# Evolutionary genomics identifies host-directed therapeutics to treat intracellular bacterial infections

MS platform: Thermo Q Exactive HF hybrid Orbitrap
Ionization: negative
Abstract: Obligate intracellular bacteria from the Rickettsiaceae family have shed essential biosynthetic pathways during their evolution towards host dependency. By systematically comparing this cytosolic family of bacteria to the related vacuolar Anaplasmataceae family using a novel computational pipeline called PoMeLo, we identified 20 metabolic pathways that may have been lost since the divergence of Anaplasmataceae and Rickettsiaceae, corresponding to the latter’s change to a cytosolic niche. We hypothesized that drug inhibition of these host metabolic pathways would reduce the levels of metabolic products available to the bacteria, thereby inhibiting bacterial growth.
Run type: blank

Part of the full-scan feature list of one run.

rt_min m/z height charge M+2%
6.66 741.3215 1.8e7 1 9
6.66 283.2642 8.2e6 1 2
6.66 724.3312 4.6e6 1 10
6.66 714.3023 3.8e6 1 37
6.66 473.4000 2.6e6 1 7
6.66 409.4050 1.6e6 1 -
6.66 339.1998 1.3e6 1 -
6.66 587.5084 1.2e6 1 -
6.66 395.3893 1.1e6 1 -
6.66 449.3126 7.4e5 1 -
6.66 691.5380 5.9e5 1 -
6.66 232.9243 4.4e5 - -
6.66 866.4668 3.6e5 1 -
6.66 373.0104 3.5e5 - -
6.66 353.2003 3.5e5 - -
6.66 236.1051 3.3e5 - -
6.66 409.2446 3.2e5 - -
6.66 481.3308 3.1e5 - -
6.66 269.2487 3.0e5 - -
6.66 391.2888 2.7e7 1 3
6.66 377.2730 1.0e7 1 3
6.66 505.3755 4.3e6 1 8
6.66 325.1843 2.3e6 1 -
6.66 615.5398 2.1e6 1 11
6.66 491.3596 2.0e6 1 9
6.66 265.1480 1.9e6 - -
6.66 463.3284 1.7e6 1 -
6.66 705.5531 1.6e6 1 12
6.66 367.2440 1.4e6 - -
6.66 297.1528 7.5e5 1 -
6.66 419.3198 7.1e5 1 -
6.66 301.7887 6.7e5 - -
6.66 433.3354 6.2e5 - -
6.66 309.1741 6.2e5 1 -
6.66 381.3739 5.6e5 - -
6.66 777.5935 4.8e5 1 -
6.66 666.5107 3.9e5 1 -
6.66 374.2732 3.2e5 - -
6.66 445.2216 3.1e5 - -
6.66 707.6566 3.1e5 - -
6.67 721.3317 1.3e6 1 -
6.67 312.1721 5.1e5 - -
6.67 369.2408 4.5e5 - -
6.67 819.6403 4.2e5 1 -
6.67 469.2659 3.9e5 - -
6.67 530.4666 3.6e5 - -
6.67 595.5427 3.4e5 - -
6.67 509.4578 3.3e5 - -
6.67 241.2170 3.1e5 - -
6.68 294.1793 3.4e5 - -
6.69 744.5564 7.5e5 1 -
6.69 301.7933 6.3e5 - -
6.69 826.3998 8.4e5 1 -
6.69 812.3837 5.4e5 - -
6.69 488.3782 5.2e5 1 -
6.69 666.3645 3.7e5 1 -
6.69 809.3859 3.1e5 - -
6.69 416.0223 3.1e5 - -
6.72 751.3621 1.2e6 1 9
6.72 829.3744 1.1e6 1 15
6.79 813.3793 5.0e5 1 -
6.80 409.4052 3.3e5 - -
6.82 756.3403 4.4e5 1 -
6.84 692.3411 2.7e7 1 8
6.84 755.3368 1.1e6 - -
6.84 301.7897 3.1e5 - -
6.90 601.5267 5.8e5 - -
6.90 921.2787 5.4e5 1 -
6.90 857.4054 4.7e5 1 -
6.90 751.3617 3.4e5 1 -
6.91 609.5584 1.3e6 1 9
6.91 724.5390 3.4e5 1 -
6.91 626.5487 8.4e6 1 10
6.91 623.5742 1.9e6 1 -
6.91 801.3428 9.0e5 1 -
6.91 758.4281 4.9e5 1 -
6.91 918.3039 4.4e5 1 -
6.91 606.5590 4.4e5 1 -
6.92 599.5298 1.6e6 1 -
6.92 798.3680 3.0e5 1 -
6.93 529.4631 6.8e6 1 8
6.93 723.5363 5.8e5 - -
6.93 647.5874 5.7e5 1 -
6.93 677.5449 3.4e5 1 -
7.13 702.3818 1.2e6 1 -
7.13 633.3441 3.2e5 - -
7.14 623.5738 9.0e5 1 -
7.14 449.4364 3.3e5 - -
7.14 445.2215 3.2e5 - -
7.15 780.5678 4.0e5 1 -
7.15 228.0697 3.9e5 - -
7.15 236.1050 3.0e5 - -
7.15 565.4398 1.9e6 1 31
7.15 394.2628 1.4e6 1 -
7.15 301.7888 4.7e5 - -
7.15 854.4314 4.4e5 1 -
7.15 529.6903 4.3e5 - -
7.15 450.3148 3.2e5 - -
7.16 293.1759 2.0e6 1 -
7.16 474.4034 7.7e5 - -
7.16 301.7943 6.4e5 - -
7.16 609.5580 5.6e5 - -
7.16 841.4124 4.8e5 - -
7.17 529.4630 1.3e8 1 8
7.17 776.4187 1.1e6 1 -
7.17 472.2402 9.4e5 1 -
7.17 857.4049 6.5e5 - -
7.17 675.3907 5.0e5 - -
7.17 595.5426 4.7e5 - -
7.17 581.5273 3.6e5 - -
7.17 491.3596 1.7e6 1 -
7.17 532.4723 1.5e6 - -
7.17 779.3930 1.4e6 1 -
7.17 506.3776 1.2e6 1 -
7.17 449.3125 9.5e5 - -
7.17 700.4144 3.3e5 - -
7.17 232.9244 3.2e5 - -
7.18 473.4001 2.1e6 - -
7.18 762.4032 8.8e5 1 -
7.18 519.4066 4.0e5 - -
7.18 298.1298 3.7e5 - -
7.19 423.4210 1.1e7 1 5
7.19 505.4239 3.9e5 - -
7.19 344.1355 3.6e5 - -
7.34 369.2408 4.8e5 - -
7.34 469.2659 4.1e5 - -
7.34 587.5081 3.8e5 - -
7.34 519.4058 3.6e5 - -
7.35 527.4472 4.0e6 1 -
7.35 473.3999 2.2e6 - -
7.35 311.1686 1.8e6 1 -
7.35 325.1842 1.7e6 - -
7.35 705.5534 1.1e6 1 19
7.35 395.3893 4.7e5 - -
7.35 532.4727 3.6e5 - -
7.35 353.2002 3.1e5 - -
7.35 769.3525 3.4e7 1 11
7.35 391.2887 2.0e7 1 2
7.35 377.2729 8.7e6 1 2
7.35 463.3284 1.6e6 - -
7.35 265.1479 1.6e6 1 -
7.35 339.1998 1.2e6 - -
7.35 331.2672 7.5e5 - -
7.35 367.3580 6.6e5 - -
7.35 433.3352 6.0e5 1 -
7.35 309.1739 5.5e5 - -
7.35 777.5934 4.3e5 1 -
7.35 232.9243 4.1e5 - -
7.36 766.3782 2.0e7 1 10
7.36 752.3624 7.8e6 1 10
7.36 742.3338 5.7e6 1 39
7.36 283.2642 5.7e6 1 3
7.36 749.3627 1.8e6 1 -
7.36 301.7872 6.5e5 - -
7.36 615.5395 5.1e5 1 -
7.37 505.3754 3.2e6 1 9
7.37 854.4306 1.0e6 1 -
7.37 474.4033 6.8e5 - -
7.37 492.3620 6.1e5 - -
7.37 419.3197 5.7e5 - -
7.37 623.5737 3.6e5 - -
7.38 449.3126 8.5e5 1 -
7.38 772.3555 8.0e5 - -
7.38 301.7933 7.3e5 - -
7.38 393.2952 6.5e5 - -
7.38 866.3403 6.1e5 1 -
7.38 297.1529 6.1e5 - -
7.38 464.3302 5.8e5 - -
7.38 840.4155 5.7e5 - -
7.38 691.5388 4.2e5 - -
7.38 819.6407 3.9e5 - -
7.38 820.6425 3.8e5 1 -
7.38 416.0218 3.2e5 - -
7.38 645.5319 3.0e5 - -
7.38 367.2440 1.4e6 1 -
7.38 516.4086 5.5e5 1 -
7.38 326.1875 4.2e5 - -
7.39 694.3955 3.7e5 - -
7.40 857.4051 9.7e5 1 -
7.42 779.3935 1.0e6 1 -
7.47 841.4105 3.8e5 1 -
7.48 527.4474 1.3e7 1 -
7.51 720.3727 2.3e7 1 9
7.51 783.3684 9.8e5 1 12
7.53 301.7915 3.3e5 - -
7.59 829.3746 5.8e5 1 -
7.62 627.5601 4.2e5 1 -
7.62 654.5802 2.2e6 1 -
7.62 651.6058 4.9e5 1 -
7.62 637.5898 3.4e5 1 15
7.69 783.3686 4.3e5 - -
7.81 730.4135 3.9e5 - -
7.83 807.4252 1.1e6 1 14
8.00 451.4523 6.2e6 1 5
8.01 492.3624 4.5e5 - -
8.02 794.4099 7.0e6 1 13
8.02 777.3942 1.2e6 1 14
8.02 885.4370 6.2e5 - -
8.02 882.4624 3.5e5 - -
8.03 797.3842 3.6e7 1 11
